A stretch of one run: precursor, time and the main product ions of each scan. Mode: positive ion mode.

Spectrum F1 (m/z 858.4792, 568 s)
{"peaks": [[858.479,1000],[856.493,66],[855.496,88],[854.484,90],[747.394,40],[731.399,66],[730.414,94],[729.396,159],[674.396,82],[620.310,40],[582.309,43],[580.319,78],[574.280,53],[549.296,46],[548.289,156],[522.668,51],[511.260,72],[495.269,64],[494.339,46],[436.240,64],[420.222,80],[411.310,47],[313.275,78],[265.098,53],[252.105,53],[248.132,51],[156.107,39],[128.105,38]]}

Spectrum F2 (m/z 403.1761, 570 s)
{"peaks": [[401.674,258],[401.175,115],[400.676,145],[397.220,58],[383.686,90],[382.688,53],[293.131,54],[247.115,65],[225.171,54],[221.091,65],[220.096,211],[219.094,1000],[209.130,64],[195.114,77],[190.046,53],[189.056,62],[188.052,633],[177.090,78],[169.100,57],[165.088,75],[156.084,61],[154.064,77],[143.088,54],[140.052,152],[139.074,54],[135.098,162],[134.096,988],[119.073,56]]}

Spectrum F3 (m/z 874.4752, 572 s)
{"peaks": [[874.475,1000],[871.575,51],[871.491,34],[871.438,44],[747.396,46],[746.397,94],[745.398,307],[722.351,40],[720.337,49],[689.366,43],[618.291,46],[597.333,60],[591.268,132],[564.282,83],[546.281,44],[511.257,41],[506.259,55],[477.302,41],[465.385,42],[442.178,46],[420.218,61],[410.149,48],[394.199,39],[344.206,40],[313.276,38],[185.044,41],[184.069,56],[100.111,34]]}

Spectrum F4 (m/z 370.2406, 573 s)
{"peaks": [[370.239,1000],[368.224,86],[354.228,61],[353.237,103],[352.231,268],[352.135,68],[340.171,48],[338.209,104],[336.188,60],[321.208,138],[320.201,144],[308.673,73],[302.192,69],[252.145,48],[251.125,48],[222.090,48],[208.072,46],[196.080,55],[194.063,117],[182.058,59],[181.051,74],[180.048,59],[168.011,55],[166.029,60],[154.033,51],[152.013,60],[140.016,58],[94.951,68]]}

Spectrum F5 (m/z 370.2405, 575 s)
{"peaks": [[370.240,1000],[353.233,48],[352.229,144],[338.210,43],[322.202,62],[321.203,72],[320.204,233],[302.204,64],[278.172,35],[210.097,42],[208.078,107],[194.060,92],[181.053,49],[180.046,44],[178.077,36],[168.049,83],[168.018,41],[166.030,60],[160.047,69],[154.031,48],[152.014,49],[140.018,131],[139.048,43],[135.113,35],[128.014,53],[126.000,113],[109.100,64],[95.088,47]]}

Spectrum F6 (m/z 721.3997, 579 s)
{"peaks": [[721.400,1000],[719.464,67],[719.393,96],[705.401,63],[609.277,67],[507.333,76],[424.238,50],[422.254,60],[421.249,248],[395.197,62],[394.240,62],[393.211,64],[392.222,268],[252.136,119],[247.203,56],[227.135,77],[169.032,91],[124.999,104]]}

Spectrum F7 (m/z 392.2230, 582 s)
{"peaks": [[392.223,1000],[390.206,34],[389.401,12],[335.221,11],[330.182,10],[256.080,15],[252.995,15],[219.095,34],[189.058,16],[188.049,51],[182.027,17],[161.060,15],[149.023,11],[143.082,13],[137.053,17],[134.096,98],[131.085,14],[97.059,16]]}

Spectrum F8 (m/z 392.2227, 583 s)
{"peaks": [[392.224,1000],[390.208,55],[389.401,20],[381.257,23],[335.231,23],[275.149,23],[251.042,20],[244.135,24],[237.083,24],[229.065,23],[219.091,23],[188.055,44],[187.149,17],[182.023,23],[175.077,18],[171.112,21],[167.087,19],[166.061,20],[157.040,15],[151.052,20],[149.020,17],[136.099,18],[134.097,53],[129.067,18],[119.072,17]]}

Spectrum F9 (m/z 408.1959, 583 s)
{"peaks": [[408.195,1000],[392.736,64],[352.223,54],[309.237,48],[188.047,92],[134.094,57]]}

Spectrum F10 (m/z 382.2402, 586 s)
{"peaks": [[382.242,1000],[364.223,35],[354.186,85],[338.196,58],[337.203,56],[336.200,206],[318.190,77],[305.144,40],[222.097,34],[209.077,44],[208.077,66],[199.054,37],[196.041,91],[194.062,36],[184.044,81],[180.052,40],[170.022,39],[169.018,49],[168.011,261],[164.021,42],[152.011,47],[145.099,41],[140.014,184],[125.999,99],[121.101,55],[114.000,63],[109.102,50],[107.085,58]]}

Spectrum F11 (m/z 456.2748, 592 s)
{"peaks": [[456.275,1000],[454.307,30],[381.268,45],[363.273,49],[362.267,141],[361.260,58],[293.189,38],[236.133,38],[222.112,38],[221.193,53],[188.054,37],[180.063,95],[167.049,38],[163.055,45],[160.077,62],[124.038,42]]}

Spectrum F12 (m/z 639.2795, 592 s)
{"peaks": [[639.280,1000],[637.307,397],[636.457,77],[636.415,89],[636.339,85],[613.770,74],[582.251,71],[566.250,216],[565.231,88],[548.224,99],[540.255,76],[539.259,101],[538.255,131],[537.240,81],[525.181,83],[523.231,86],[522.248,82],[521.269,102],[493.264,179],[477.272,81],[469.130,88],[466.239,108],[451.215,76],[393.084,159],[337.171,81],[337.028,130],[336.171,123],[147.116,129]]}

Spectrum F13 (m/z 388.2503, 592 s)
{"peaks": [[386.280,102],[386.215,1000],[385.220,93],[355.190,66],[354.188,234],[347.138,74],[336.181,93],[296.326,73],[254.107,64],[251.041,59],[250.124,74],[241.254,131],[240.105,88],[226.095,70],[222.090,71],[209.085,57],[208.080,164],[198.056,100],[194.102,78],[184.042,73],[180.046,103],[178.066,97],[140.014,63],[136.016,68],[131.085,61],[123.118,63],[117.069,101],[112.138,73]]}

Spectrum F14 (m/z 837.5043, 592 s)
{"peaks": [[834.489,55],[535.247,50],[459.279,90],[458.276,123],[457.277,209],[456.275,1000],[454.254,41],[450.226,42],[428.250,49],[420.221,41],[409.200,41],[408.198,207],[404.216,138],[399.198,57],[364.312,49],[363.269,89],[362.264,260],[317.176,57],[316.171,49],[269.171,49],[266.239,60],[257.185,48],[251.155,52],[167.082,41],[167.048,41],[156.101,47]]}

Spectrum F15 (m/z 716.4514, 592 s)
{"peaks": [[714.586,50],[714.427,56],[714.348,43],[714.194,45],[518.177,65],[497.302,60],[477.976,67],[463.197,78],[422.233,90],[408.199,81],[407.203,78],[406.224,101],[405.227,288],[404.221,1000],[382.235,54],[367.119,65],[347.261,70],[336.222,70],[335.221,296],[333.132,48],[314.274,54],[290.171,67]]}

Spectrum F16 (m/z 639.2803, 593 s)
{"peaks": [[639.281,1000],[637.301,115],[581.249,58],[566.248,91],[565.244,241],[547.226,134],[539.255,79],[538.258,311],[537.256,57],[523.246,56],[523.235,53],[522.258,83],[521.257,171],[509.221,55],[503.239,90],[495.269,56],[493.259,146],[492.218,100],[477.263,58],[467.243,63],[466.235,174],[465.227,145],[452.213,68],[451.211,142],[422.239,56],[421.238,53],[420.234,63],[105.069,55]]}

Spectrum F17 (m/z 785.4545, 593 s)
{"peaks": [[783.576,60],[783.462,63],[766.471,73],[751.355,51],[677.378,44],[635.631,56],[572.761,52],[533.258,48],[422.241,60],[418.289,58],[409.204,49],[408.195,70],[406.216,71],[405.322,72],[405.226,270],[404.282,63],[404.222,1000],[398.213,56],[394.242,66],[391.312,44],[342.215,46],[342.152,44],[313.317,51],[304.127,54],[274.157,66],[252.137,79],[185.072,49],[184.071,105]]}

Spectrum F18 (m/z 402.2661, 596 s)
{"peaks": [[402.267,1000],[398.219,50],[397.218,82],[370.244,59],[353.230,57],[274.141,94],[258.128,70],[228.240,66],[227.238,198],[222.128,61],[219.097,376],[203.107,57],[188.052,126],[186.059,60],[174.027,70],[166.066,61],[159.084,64],[158.029,55],[153.170,53],[145.040,68],[135.102,75],[134.096,505],[131.085,65],[119.069,77],[114.035,74],[112.016,52],[111.116,94],[94.067,55]]}

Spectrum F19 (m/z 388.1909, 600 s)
{"peaks": [[388.191,1000],[386.262,39],[386.196,32],[385.251,24],[367.247,28],[325.204,31],[311.283,24],[301.169,27],[296.336,54],[271.322,36],[265.140,35],[255.126,24],[251.137,60],[227.088,27],[166.093,36],[149.015,57],[142.020,34]]}

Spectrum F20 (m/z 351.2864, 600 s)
{"peaks": [[351.287,1000],[349.260,139],[349.212,63],[334.279,50],[331.291,51],[313.286,44],[311.297,74],[295.283,57],[293.290,49],[285.215,57],[241.207,55],[227.193,47],[142.988,57],[141.165,49],[137.129,59]]}

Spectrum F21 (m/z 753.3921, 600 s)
{"peaks": [[750.494,71],[424.252,77],[421.262,58],[406.208,63],[391.194,56],[390.194,114],[389.193,220],[388.192,1000],[313.272,50]]}

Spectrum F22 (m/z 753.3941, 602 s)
{"peaks": [[751.522,68],[751.478,83],[751.411,42],[749.495,50],[736.492,72],[591.264,47],[443.250,52],[430.293,70],[425.257,52],[424.240,62],[392.202,48],[390.197,137],[389.194,317],[388.192,1000],[347.242,45],[313.280,65]]}

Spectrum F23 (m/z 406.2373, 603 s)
{"peaks": [[406.238,1000],[404.271,43],[404.193,76],[403.276,47],[379.670,74],[362.314,63],[250.173,73],[227.239,53],[222.108,108],[221.104,43],[219.096,51],[189.054,66],[188.054,94],[177.120,71],[169.103,69],[168.048,63],[165.093,101],[161.093,43],[145.104,45],[134.097,56]]}

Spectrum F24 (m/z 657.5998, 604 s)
{"peaks": [[655.388,112],[543.268,40],[463.300,51],[312.298,229],[311.294,1000],[293.285,215],[275.274,61],[241.214,69],[227.203,85],[219.210,53],[213.184,73],[199.169,103],[191.180,48],[185.153,126],[171.136,47],[149.132,52],[139.111,56]]}

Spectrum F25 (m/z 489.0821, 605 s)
{"peaks": [[489.079,422],[487.437,56],[487.325,130],[487.230,64],[445.728,74],[420.021,74],[419.023,219],[418.025,60],[417.030,254],[389.193,53],[388.192,134],[299.130,106],[291.232,74],[245.079,92],[221.122,73],[205.087,112],[174.957,85],[172.954,135],[150.027,146],[149.065,61],[149.023,1000],[134.094,66],[121.027,69]]}

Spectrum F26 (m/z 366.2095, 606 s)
{"peaks": [[366.210,1000],[364.322,25],[336.185,24],[335.188,39],[334.182,226],[316.171,47],[218.066,17],[206.064,26],[195.031,23],[194.061,18],[194.028,45],[182.026,62],[179.042,18],[168.010,28],[166.998,50],[166.031,43],[165.995,200],[165.021,19],[164.019,24],[154.032,23],[153.996,20],[152.019,28],[142.012,20],[140.013,39],[138.037,23],[138.000,27],[133.101,24],[113.999,18]]}

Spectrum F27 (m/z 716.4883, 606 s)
{"peaks": [[406.205,47],[390.191,101],[389.195,191],[388.192,1000],[351.289,66]]}

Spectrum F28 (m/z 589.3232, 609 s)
{"peaks": [[589.323,1000],[587.308,31],[587.224,44],[586.381,39],[569.344,38],[531.327,32],[520.784,40],[503.206,76],[483.195,31],[478.267,49],[478.195,32],[477.259,45],[477.198,151],[464.189,37],[463.181,35],[375.253,107],[358.241,32],[352.169,38],[351.122,98],[351.056,32],[331.214,31],[233.062,38],[219.168,36],[219.093,49],[147.083,53],[141.935,32],[124.941,37],[121.069,120]]}

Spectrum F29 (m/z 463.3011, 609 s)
{"peaks": [[463.302,1000],[461.321,84],[460.866,81],[445.376,131],[437.254,77],[427.366,56],[403.213,76],[354.245,199],[351.168,54],[225.083,64],[136.051,77],[133.045,75]]}

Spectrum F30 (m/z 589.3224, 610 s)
{"peaks": [[589.324,1000],[587.389,47],[532.453,47],[504.212,73],[503.220,53],[477.261,147],[477.197,220],[463.177,40],[376.247,43],[375.251,121],[351.122,96],[331.217,43],[313.206,86],[295.197,44],[281.148,40],[257.027,39],[255.072,59],[247.205,40],[225.029,60],[219.101,45],[188.052,65],[170.979,80],[169.972,79],[165.089,74],[141.938,40],[125.000,95],[121.065,49],[93.046,38]]}

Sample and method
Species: Cyanobacteria
MS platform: maXis
Preparation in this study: Crude extracts of field-collected cyanobacteria analysed by LC-MS/MS on a Bruker maXis instrument.
Sample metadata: material: field-collected marine cyanobacteria crude extract; method: maXis LC-MS/MS
Dataset: Marine Cyanobacteria of Panamanian and Red Sea Origin
